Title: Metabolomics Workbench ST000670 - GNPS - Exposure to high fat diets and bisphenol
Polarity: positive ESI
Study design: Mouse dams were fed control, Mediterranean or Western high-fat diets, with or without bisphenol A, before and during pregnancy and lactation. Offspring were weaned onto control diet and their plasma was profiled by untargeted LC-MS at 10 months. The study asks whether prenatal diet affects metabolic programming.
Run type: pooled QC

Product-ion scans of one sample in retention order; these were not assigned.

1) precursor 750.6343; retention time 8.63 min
359.220:8 369.350:9 370.356:2 703.557:3 726.637:13 727.561:100 727.637:29 750.638:42

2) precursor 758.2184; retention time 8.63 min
149.044:1 167.054:1 184.073:7 221.083:1 225.043:1 239.094:2 281.051:3 285.010:1 295.103:1 299.062:11 341.017:1 344.977:1 355.070:4 359.028:4 369.350:1 415.036:4 429.089:7 503.106:10 726.636:1 727.558:4 727.633:1 741.528:1 750.558:1 750.636:5 750.753:1 755.787:1 758.220:100

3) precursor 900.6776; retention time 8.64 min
184.073:6 573.482:1 575.501:2 603.459:2 627.460:3 717.614:3 808.575:2 841.602:15 854.694:48 865.689:2 883.702:2 900.680:100

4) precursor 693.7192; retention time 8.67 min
88.113:17 250.252:3 262.254:27 264.270:6 265.266:6 266.291:3 280.257:5 282.283:3 300.292:4 312.295:3 318.304:4 337.273:6 339.287:19 340.353:5 368.387:8 369.298:3 369.334:25 549.486:7 563.495:6 579.535:7 588.612:10 600.611:3 606.616:81 612.589:3 624.630:49 630.617:93 632.611:5 633.576:100 648.628:40 650.636:53 658.587:14 668.580:11 668.614:20 668.649:73 676.573:4 693.715:27

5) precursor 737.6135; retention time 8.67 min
59.062:10 88.112:14 250.250:5 262.252:32 264.271:4 280.263:4 338.273:3 369.335:9 369.355:3 370.347:6 395.359:3 396.339:5 579.527:15 588.600:5 600.609:11 606.617:30 618.627:4 624.617:13 624.648:6 630.614:57 630.661:4 631.622:4 632.618:9 633.575:25 633.592:6 648.623:29 650.644:21 658.579:19 668.573:9 668.640:36 677.504:3 693.392:8 693.644:12 693.716:16 702.577:3 737.615:100

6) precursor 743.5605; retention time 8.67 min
184.074:3 245.115:4 248.009:2 262.253:5 537.387:8 551.404:4 551.431:2 559.407:6 577.425:13 579.531:2 591.432:6 599.441:5 606.616:7 606.631:2 613.458:6 624.625:6 630.617:15 631.634:2 632.628:3 633.576:6 633.595:4 648.635:5 650.636:5 658.564:3 658.602:5 668.615:1 668.649:3 693.684:1 693.725:7 720.562:1 720.610:2 726.530:1 737.567:22 737.609:29 737.740:14 743.550:100

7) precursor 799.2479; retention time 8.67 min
59.063:6 149.021:7 167.032:3 184.073:29 205.081:2 209.080:4 338.280:3 370.354:4 375.222:3 391.282:14 392.288:11 537.376:8 537.393:5 551.405:4 559.408:8 577.423:14 591.415:5 591.441:3 599.438:6 613.470:6 630.617:5 633.586:3 648.614:5 650.669:6 658.606:10 674.663:3 693.443:6 737.565:9 737.604:17 737.654:4 737.746:9 743.558:100 743.640:2 743.654:5 743.668:4 799.237:22

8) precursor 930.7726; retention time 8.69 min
184.073:2 277.214:1 293.211:1 491.370:2 493.385:1 531.398:2 533.417:2 549.483:2 575.498:1 577.443:1 577.512:1 595.467:1 601.515:7 603.460:2 603.533:2 605.470:1 613.479:10 615.497:6 629.471:1 631.486:3 639.491:1 755.614:1 771.609:3 773.624:1 781.631:1 795.646:2 810.590:1 813.655:1 817.601:1 870.691:3 876.678:22 877.724:6 895.731:16 912.758:1 913.733:1 930.769:100

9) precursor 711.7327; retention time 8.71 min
88.112:3 278.283:5 369.355:4 439.378:9 440.389:3 624.626:4 626.620:4 644.632:19 648.626:4 656.587:4 662.539:23 662.632:2 672.620:100 711.732:6

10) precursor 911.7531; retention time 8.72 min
184.073:5 574.492:3 595.470:5 596.470:7 598.489:3 600.509:6 622.486:3 786.599:33 851.696:3 876.713:100 894.693:56

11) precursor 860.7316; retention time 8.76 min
184.073:19 369.350:3 545.455:3 547.467:7 549.483:2 571.470:2 597.484:9 739.629:6 746.604:3 760.578:100 807.674:3 825.696:72 860.727:57

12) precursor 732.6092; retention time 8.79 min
184.073:3 333.204:13 369.350:5 370.354:3 371.358:3 372.360:2 433.331:3 435.347:3 599.495:2 701.546:100 732.609:20
